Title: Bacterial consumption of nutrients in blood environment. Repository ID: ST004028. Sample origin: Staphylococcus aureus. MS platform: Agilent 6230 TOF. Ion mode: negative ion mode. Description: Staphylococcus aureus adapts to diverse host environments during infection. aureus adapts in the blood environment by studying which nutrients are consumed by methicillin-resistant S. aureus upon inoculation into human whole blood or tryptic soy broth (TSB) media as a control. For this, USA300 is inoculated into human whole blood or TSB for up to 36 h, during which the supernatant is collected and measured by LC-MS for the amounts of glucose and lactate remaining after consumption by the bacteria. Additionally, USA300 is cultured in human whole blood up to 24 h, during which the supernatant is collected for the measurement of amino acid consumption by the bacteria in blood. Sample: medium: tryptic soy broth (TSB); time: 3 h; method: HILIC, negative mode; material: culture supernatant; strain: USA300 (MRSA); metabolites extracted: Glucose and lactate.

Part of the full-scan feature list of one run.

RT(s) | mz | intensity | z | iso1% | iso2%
239 | 483.180 | 8.4e3 | - | - | -
240 | 599.526 | 2.3e4 | - | - | -
240 | 456.180 | 1.8e4 | - | - | -
240 | 261.083 | 1.3e4 | - | - | -
240 | 164.956 | 1.2e4 | - | - | -
240 | 458.187 | 1.1e4 | - | - | -
240 | 481.256 | 9.6e3 | - | - | -
240 | 441.183 | 8.7e3 | - | - | -
240 | 288.064 | 8.6e3 | - | - | -
240 | 472.176 | 7.9e3 | - | - | -
240 | 514.237 | 7.1e3 | - | - | -
240 | 557.250 | 6.1e3 | - | - | -
241 | 289.135 | 2.5e4 | - | - | -
241 | 407.165 | 1.3e4 | - | - | -
241 | 449.135 | 1.3e4 | - | - | -
241 | 422.129 | 1.2e4 | - | - | -
241 | 422.188 | 1.1e4 | - | - | -
241 | 236.090 | 1.0e4 | - | - | -
241 | 501.225 | 1.0e4 | - | - | -
241 | 694.272 | 8.5e3 | - | - | -
242 | 349.161 | 4.7e4 | - | - | -
242 | 387.129 | 4.0e4 | - | - | -
242 | 307.104 | 1.7e4 | - | - | -
242 | 598.514 | 1.3e4 | - | - | -
242 | 493.242 | 8.7e3 | - | - | -
242 | 418.149 | 7.7e3 | - | - | -
243 | 334.153 | 2.4e4 | - | - | -
243 | 386.148 | 2.3e4 | - | - | -
243 | 422.162 | 1.2e4 | - | - | -
243 | 452.145 | 9.6e3 | - | - | -
243 | 587.271 | 9.3e3 | - | - | -
243 | 478.215 | 7.4e3 | - | - | -
243 | 502.232 | 7.3e3 | - | - | -
243 | 549.229 | 7.2e3 | - | - | -
244 | 571.496 | 4.4e4 | - | - | -
244 | 330.152 | 1.4e4 | - | - | -
244 | 500.192 | 1.2e4 | - | - | -
244 | 317.102 | 1.1e4 | - | - | -
244 | 324.125 | 1.1e4 | - | - | -
244 | 478.207 | 8.4e3 | - | - | -
244 | 530.242 | 7.1e3 | - | - | -
244 | 795.224 | 6.8e3 | - | - | -
244 | 522.317 | 6.3e3 | - | - | -
245 | 116.927 | 2.9e4 | - | - | -
245 | 241.091 | 2.1e4 | - | - | -
245 | 773.245 | 1.2e4 | 1 | 51 | -
245 | 487.219 | 9.7e3 | - | - | -
245 | 498.316 | 8.0e3 | - | - | -
245 | 378.917 | 8.0e3 | - | - | -
245 | 235.037 | 7.6e3 | - | - | -
245 | 232.941 | 7.3e3 | - | - | -
245 | 536.267 | 6.9e3 | - | - | -
246 | 287.113 | 2.5e4 | - | - | -
246 | 409.205 | 2.3e4 | - | - | -
246 | 475.153 | 2.2e4 | - | - | -
246 | 450.143 | 1.6e4 | - | - | -
246 | 307.097 | 1.3e4 | - | - | -
246 | 175.981 | 1.3e4 | - | - | -
246 | 468.205 | 1.0e4 | - | - | -
246 | 300.044 | 8.3e3 | - | - | -
246 | 491.246 | 8.0e3 | - | - | -
246 | 510.246 | 7.3e3 | - | - | -
246 | 298.169 | 6.2e3 | - | - | -
247 | 471.276 | 2.9e4 | - | - | -
247 | 218.033 | 2.8e4 | - | - | -
247 | 305.082 | 1.9e4 | - | - | -
247 | 572.499 | 1.8e4 | - | - | -
247 | 165.021 | 1.7e4 | - | - | -
247 | 325.177 | 1.1e4 | - | - | -
247 | 788.368 | 1.0e4 | 1 | 46 | -
247 | 601.527 | 7.8e3 | - | - | -
247 | 502.239 | 7.3e3 | - | - | -
247 | 438.201 | 7.0e3 | - | - | -
248 | 355.092 | 3.7e4 | - | - | -
248 | 303.142 | 1.2e4 | - | - | -
248 | 226.068 | 8.0e3 | - | - | -
248 | 238.929 | 7.4e3 | - | - | -
249 | 206.055 | 5.1e4 | 1 | 16 | -
249 | 495.298 | 3.1e4 | - | - | -
249 | 471.194 | 2.5e4 | - | - | -
249 | 509.245 | 1.9e4 | - | - | -
249 | 94.924 | 1.3e4 | - | - | -
249 | 320.052 | 9.7e3 | - | - | -
249 | 244.039 | 9.0e3 | - | - | -
249 | 300.042 | 8.6e3 | - | - | -
249 | 103.001 | 7.9e3 | - | - | -
249 | 474.183 | 7.2e3 | - | - | -
250 | 112.039 | 5.0e4 | - | - | -
250 | 209.029 | 1.9e4 | - | - | -
250 | 573.495 | 1.8e4 | 1 | 41 | -
250 | 261.084 | 1.6e4 | - | - | -
250 | 586.286 | 1.5e4 | - | - | -
250 | 421.191 | 1.5e4 | - | - | -
250 | 419.199 | 1.4e4 | - | - | -
250 | 346.153 | 8.2e3 | - | - | -
250 | 452.153 | 7.8e3 | - | - | -
250 | 606.295 | 6.7e3 | - | - | -
251 | 384.162 | 2.5e4 | - | - | -
251 | 540.253 | 1.9e4 | - | - | -
251 | 374.194 | 1.8e4 | - | - | -
251 | 92.927 | 1.6e4 | - | - | -
251 | 225.016 | 1.5e4 | - | - | -
251 | 360.177 | 1.4e4 | - | - | -
251 | 435.117 | 1.2e4 | - | - | -
251 | 139.013 | 1.0e4 | - | - | -
251 | 511.131 | 9.8e3 | - | - | -
251 | 534.292 | 9.8e3 | - | - | -
251 | 600.530 | 9.1e3 | - | - | -
251 | 560.279 | 8.4e3 | - | - | -
251 | 438.207 | 8.1e3 | - | - | -
251 | 199.005 | 7.4e3 | - | - | -
251 | 174.984 | 6.7e3 | - | - | -
251 | 512.258 | 6.3e3 | - | - | -
252 | 276.015 | 3.8e4 | - | - | -
252 | 488.231 | 3.4e4 | - | - | -
252 | 353.151 | 3.0e4 | - | - | -
252 | 464.211 | 2.7e4 | - | - | -
252 | 285.085 | 2.3e4 | - | - | -
252 | 398.169 | 2.0e4 | - | - | -
252 | 373.212 | 1.9e4 | - | - | -
252 | 299.103 | 1.6e4 | - | - | -
252 | 541.251 | 1.5e4 | - | - | -
252 | 402.215 | 1.3e4 | - | - | -
252 | 538.221 | 9.5e3 | - | - | -
252 | 173.053 | 9.2e3 | - | - | -
252 | 210.074 | 9.0e3 | - | - | -
252 | 472.276 | 9.0e3 | - | - | -
252 | 182.036 | 8.8e3 | - | - | -
252 | 211.029 | 8.7e3 | - | - | -
252 | 272.079 | 8.7e3 | - | - | -
252 | 119.946 | 8.6e3 | - | - | -
252 | 476.160 | 8.4e3 | - | - | -
252 | 530.233 | 8.2e3 | - | - | -
252 | 164.013 | 7.8e3 | - | - | -
252 | 431.179 | 7.7e3 | - | - | -
252 | 508.249 | 7.5e3 | - | - | -
252 | 519.233 | 7.4e3 | - | - | -
252 | 542.275 | 6.5e3 | - | - | -
253 | 370.151 | 5.3e4 | 1 | 26 | -
253 | 449.248 | 4.1e4 | 1 | 26 | 41
253 | 448.226 | 3.4e4 | - | - | -
253 | 426.241 | 3.2e4 | - | - | -
253 | 130.955 | 3.2e4 | - | - | -
253 | 482.156 | 2.5e4 | - | - | -
253 | 200.046 | 2.4e4 | - | - | -
253 | 289.128 | 2.1e4 | - | - | -
253 | 416.166 | 1.7e4 | - | - | -
253 | 243.134 | 1.7e4 | - | - | -
253 | 417.121 | 1.6e4 | - | - | -
253 | 481.153 | 1.6e4 | - | - | -
253 | 511.261 | 1.4e4 | - | - | -
253 | 318.111 | 1.3e4 | - | - | -
253 | 735.450 | 1.1e4 | - | - | -
253 | 539.353 | 1.1e4 | - | - | -
253 | 263.103 | 1.0e4 | - | - | -
253 | 219.037 | 8.7e3 | - | - | -
253 | 375.094 | 8.5e3 | - | - | -
253 | 447.203 | 7.7e3 | - | - | -
253 | 290.119 | 7.6e3 | - | - | -
253 | 863.434 | 7.4e3 | - | - | -
253 | 254.107 | 7.2e3 | - | - | -
254 | 812.440 | 2.0e4 | 1 | 56 | 27
254 | 446.210 | 2.0e4 | - | - | -
254 | 386.152 | 1.8e4 | - | - | -
254 | 602.284 | 1.8e4 | - | - | -
254 | 208.933 | 1.7e4 | - | - | -
254 | 649.512 | 1.4e4 | - | - | -
254 | 166.016 | 1.3e4 | - | - | -
254 | 443.217 | 1.1e4 | - | - | -
254 | 493.245 | 1.1e4 | - | - | -
254 | 311.108 | 1.1e4 | - | - | -
254 | 65.999 | 9.5e3 | - | - | -
254 | 202.044 | 9.4e3 | - | - | -
254 | 504.158 | 7.1e3 | - | - | -
254 | 313.099 | 6.9e3 | - | - | -
255 | 408.186 | 4.1e4 | - | - | -
255 | 406.190 | 2.7e4 | - | - | -
255 | 391.210 | 1.6e4 | - | - | -
255 | 421.196 | 1.4e4 | - | - | -
255 | 486.240 | 1.3e4 | - | - | -
255 | 511.288 | 1.3e4 | - | - | -
255 | 317.108 | 1.2e4 | - | - | -
255 | 456.237 | 1.2e4 | - | - | -
255 | 328.192 | 1.2e4 | - | - | -
255 | 496.295 | 1.2e4 | - | - | -
255 | 275.096 | 1.1e4 | - | - | -
255 | 547.224 | 1.1e4 | - | - | -
255 | 483.201 | 9.7e3 | - | - | -
255 | 491.253 | 9.3e3 | - | - | -
255 | 202.040 | 9.1e3 | - | - | -
255 | 594.288 | 9.1e3 | - | - | -
255 | 264.995 | 6.2e3 | - | - | -
256 | 351.184 | 3.5e4 | - | - | -
256 | 485.254 | 3.3e4 | - | - | -
256 | 508.135 | 2.9e4 | - | - | -
256 | 442.197 | 2.4e4 | - | - | -
256 | 538.356 | 2.4e4 | - | - | -
256 | 263.996 | 2.2e4 | - | - | -
256 | 286.144 | 1.8e4 | - | - | -
256 | 302.086 | 1.5e4 | - | - | -
256 | 430.162 | 1.4e4 | - | - | -
256 | 459.317 | 1.3e4 | - | - | -
256 | 441.192 | 9.8e3 | - | - | -
256 | 280.103 | 9.2e3 | - | - | -
256 | 332.144 | 7.7e3 | - | - | -
256 | 431.175 | 7.4e3 | - | - | -
256 | 736.453 | 6.6e3 | - | - | -
256 | 737.434 | 6.2e3 | - | - | -
257 | 325.107 | 4.9e4 | - | - | -
257 | 318.117 | 1.2e4 | - | - | -
257 | 466.143 | 1.1e4 | - | - | -
257 | 403.151 | 1.1e4 | - | - | -
257 | 430.232 | 1.0e4 | - | - | -
257 | 695.266 | 1.0e4 | - | - | -
257 | 220.069 | 1.0e4 | - | - | -
257 | 575.321 | 9.1e3 | - | - | -
258 | 324.137 | 3.2e4 | - | - | -
258 | 269.129 | 1.0e4 | - | - | -
258 | 515.225 | 8.5e3 | - | - | -
258 | 466.250 | 8.0e3 | - | - | -
259 | 437.043 | 2.3e4 | - | - | -
259 | 369.154 | 1.2e4 | - | - | -
259 | 572.278 | 1.2e4 | - | - | -
259 | 248.047 | 1.1e4 | - | - | -
259 | 445.294 | 6.8e3 | - | - | -
260 | 767.368 | 2.0e4 | 1 | 39 | -
260 | 635.233 | 1.4e4 | - | - | -
260 | 497.043 | 1.1e4 | - | - | -
260 | 486.231 | 8.9e3 | - | - | -
260 | 545.204 | 8.6e3 | - | - | -
260 | 375.105 | 7.5e3 | - | - | -
260 | 746.406 | 6.7e3 | - | - | -
261 | 435.044 | 3.1e4 | - | - | -
261 | 459.046 | 2.1e4 | - | - | -
261 | 522.183 | 1.6e4 | - | - | -
261 | 513.244 | 1.5e4 | 1 | 53 | -
261 | 506.190 | 1.3e4 | - | - | -
261 | 507.072 | 9.4e3 | - | - | -
261 | 505.027 | 7.1e3 | - | - | -
262 | 579.207 | 5.0e4 | - | - | -
262 | 445.073 | 4.3e4 | 1 | 18 | 34
262 | 439.085 | 4.1e4 | - | - | -
262 | 571.267 | 3.2e4 | - | - | -
262 | 831.388 | 2.6e4 | 1 | 50 | -
262 | 716.323 | 2.5e4 | 1 | 40 | -
262 | 330.171 | 2.3e4 | - | - | -
262 | 178.026 | 2.1e4 | - | - | -
262 | 164.070 | 2.0e4 | - | - | -
262 | 531.241 | 2.0e4 | - | - | -
262 | 513.062 | 1.9e4 | - | - | -
262 | 142.049 | 1.9e4 | - | - | -
262 | 256.044 | 1.8e4 | - | - | -
262 | 319.118 | 1.7e4 | - | - | -
262 | 478.088 | 1.4e4 | - | - | -
262 | 577.227 | 1.4e4 | - | - | -
262 | 393.187 | 1.3e4 | - | - | -
262 | 895.344 | 1.2e4 | 1 | 52 | -
262 | 700.312 | 1.0e4 | - | - | -
262 | 605.263 | 1.0e4 | - | - | -
262 | 672.309 | 9.3e3 | - | - | -
262 | 580.111 | 8.7e3 | - | - | -
262 | 711.330 | 8.6e3 | - | - | -
262 | 503.032 | 8.2e3 | - | - | -
262 | 515.057 | 7.4e3 | - | - | -
262 | 670.319 | 7.2e3 | - | - | -
262 | 548.285 | 6.8e3 | - | - | -
262 | 588.333 | 6.7e3 | - | - | -
262 | 591.076 | 6.7e3 | - | - | -
263 | 523.089 | 2.1e4 | - | - | -
263 | 587.239 | 2.0e4 | - | - | -
263 | 557.261 | 1.8e4 | - | - | -
263 | 589.225 | 1.3e4 | - | - | -
263 | 303.150 | 1.1e4 | - | - | -
263 | 607.238 | 8.9e3 | - | - | -
263 | 180.025 | 8.6e3 | - | - | -
263 | 611.244 | 8.6e3 | - | - | -
264 | 602.256 | 3.2e4 | - | - | -
264 | 230.010 | 3.1e4 | - | - | -
264 | 682.336 | 1.6e4 | 1 | 48 | -
264 | 165.020 | 1.3e4 | - | - | -
264 | 306.025 | 1.2e4 | - | - | -
264 | 269.123 | 9.3e3 | - | - | -
264 | 662.286 | 8.9e3 | - | - | -
264 | 589.313 | 8.5e3 | - | - | -
264 | 650.515 | 6.7e3 | - | - | -
265 | 289.137 | 3.8e4 | - | - | -
265 | 273.084 | 2.0e4 | - | - | -
265 | 278.134 | 1.4e4 | - | - | -
265 | 439.287 | 1.2e4 | - | - | -
265 | 439.171 | 1.1e4 | - | - | -
265 | 345.160 | 1.1e4 | - | - | -
265 | 248.050 | 1.0e4 | - | - | -
265 | 180.062 | 1.0e4 | - | - | -
265 | 506.264 | 7.3e3 | - | - | -
265 | 623.233 | 6.7e3 | - | - | -
265 | 625.301 | 6.6e3 | - | - | -
265 | 399.255 | 6.4e3 | - | - | -
266 | 604.274 | 3.4e4 | - | - | -
266 | 475.262 | 3.2e4 | - | - | -
266 | 372.149 | 1.9e4 | - | - | -
266 | 628.275 | 1.5e4 | 1 | 45 | -
266 | 361.111 | 1.4e4 | - | - | -
266 | 291.091 | 8.9e3 | - | - | -
266 | 547.232 | 8.9e3 | - | - | -
266 | 438.212 | 7.8e3 | - | - | -
266 | 558.278 | 7.4e3 | - | - | -
266 | 564.307 | 6.4e3 | - | - | -
266 | 676.283 | 6.0e3 | - | - | -
267 | 416.172 | 1.5e4 | - | - | -
267 | 480.197 | 1.5e4 | - | - | -
267 | 255.026 | 1.5e4 | - | - | -
267 | 311.113 | 1.2e4 | - | - | -
267 | 573.304 | 1.2e4 | - | - | -
267 | 486.222 | 9.6e3 | - | - | -
267 | 1021.602 | 7.6e3 | - | - | -
268 | 442.220 | 4.4e4 | - | - | -
268 | 479.258 | 4.1e4 | 1 | 33 | -
268 | 349.096 | 3.6e4 | - | - | -
268 | 574.329 | 2.5e4 | - | - | -
268 | 467.217 | 2.2e4 | - | - | -
268 | 443.240 | 2.1e4 | - | - | -
268 | 219.043 | 1.7e4 | - | - | -
268 | 361.106 | 1.6e4 | - | - | -
268 | 642.303 | 1.6e4 | 1 | 47 | -
268 | 314.205 | 1.5e4 | - | - | -
268 | 409.214 | 1.4e4 | - | - | -
268 | 318.122 | 1.3e4 | - | - | -
268 | 624.304 | 9.5e3 | - | - | -
268 | 459.230 | 9.4e3 | - | - | -
268 | 543.245 | 9.2e3 | - | - | -
268 | 495.223 | 9.2e3 | - | - | -
268 | 411.111 | 6.7e3 | - | - | -
268 | 305.101 | 6.4e3 | - | - | -
269 | 428.191 | 2.7e4 | - | - | -
269 | 330.181 | 2.6e4 | - | - | -
269 | 417.204 | 1.8e4 | - | - | -
269 | 300.038 | 6.3e3 | - | - | -
270 | 298.104 | 1.8e4 | - | - | -
270 | 478.210 | 1.5e4 | - | - | -
270 | 310.106 | 1.5e4 | - | - | -
270 | 717.214 | 1.3e4 | - | - | -
270 | 605.285 | 1.1e4 | - | - | -
270 | 597.285 | 8.1e3 | - | - | -
270 | 176.091 | 7.1e3 | - | - | -
271 | 554.237 | 4.7e4 | 1 | 29 | -
271 | 437.227 | 2.9e4 | - | - | -
271 | 235.106 | 2.8e4 | - | - | -
271 | 459.090 | 2.5e4 | - | - | -
271 | 273.141 | 2.4e4 | - | - | -
271 | 481.242 | 1.9e4 | - | - | -
271 | 395.173 | 1.9e4 | - | - | -
271 | 866.359 | 1.8e4 | 1 | 49 | -
271 | 593.227 | 1.8e4 | - | - | -
271 | 585.274 | 1.6e4 | - | - | -
271 | 427.192 | 1.3e4 | - | - | -
271 | 473.061 | 1.2e4 | - | - | -
271 | 256.072 | 1.2e4 | - | - | -
271 | 656.320 | 1.1e4 | - | - | -
271 | 621.247 | 1.0e4 | - | - | -
271 | 346.152 | 9.8e3 | - | - | -
271 | 220.082 | 9.4e3 | - | - | -
271 | 238.930 | 8.1e3 | - | - | -
271 | 254.112 | 7.8e3 | - | - | -
271 | 166.062 | 7.2e3 | - | - | -
271 | 564.301 | 7.2e3 | - | - | -
271 | 424.168 | 7.0e3 | - | - | -
271 | 316.046 | 6.8e3 | - | - | -
272 | 499.184 | 4.7e4 | 1 | 28 | -
272 | 453.102 | 1.8e4 | - | - | -
272 | 436.232 | 1.8e4 | - | - | -
272 | 384.154 | 1.7e4 | - | - | -
272 | 537.109 | 1.5e4 | - | - | -
272 | 451.061 | 1.3e4 | - | - | -
272 | 413.235 | 1.1e4 | - | - | -
272 | 527.076 | 1.0e4 | - | - | -
272 | 461.086 | 9.3e3 | - | - | -
273 | 449.060 | 1.8e4 | - | - | -
273 | 383.165 | 1.6e4 | - | - | -
273 | 781.399 | 1.4e4 | 1 | 55 | -
273 | 422.129 | 1.4e4 | - | - | -
273 | 272.084 | 1.3e4 | - | - | -
273 | 130.086 | 9.8e3 | - | - | -
273 | 611.194 | 7.7e3 | - | - | -
273 | 503.253 | 6.2e3 | - | - | -
274 | 888.269 | 5.1e4 | 1 | 36 | 19
274 | 910.252 | 3.4e4 | 1 | 38 | -
274 | 426.177 | 2.2e4 | - | - | -
274 | 443.245 | 1.9e4 | - | - | -
274 | 348.165 | 1.9e4 | - | - | -
274 | 477.248 | 1.8e4 | - | - | -
274 | 443.631 | 1.4e4 | - | - | -
274 | 521.177 | 1.4e4 | - | - | -
274 | 696.352 | 1.3e4 | - | - | -
274 | 753.236 | 1.2e4 | - | - | -
274 | 476.252 | 1.1e4 | - | - | -
274 | 487.230 | 9.7e3 | - | - | -
274 | 290.128 | 9.1e3 | - | - | -
274 | 686.338 | 8.5e3 | - | - | -
274 | 598.283 | 7.6e3 | - | - | -
274 | 556.292 | 7.6e3 | - | - | -
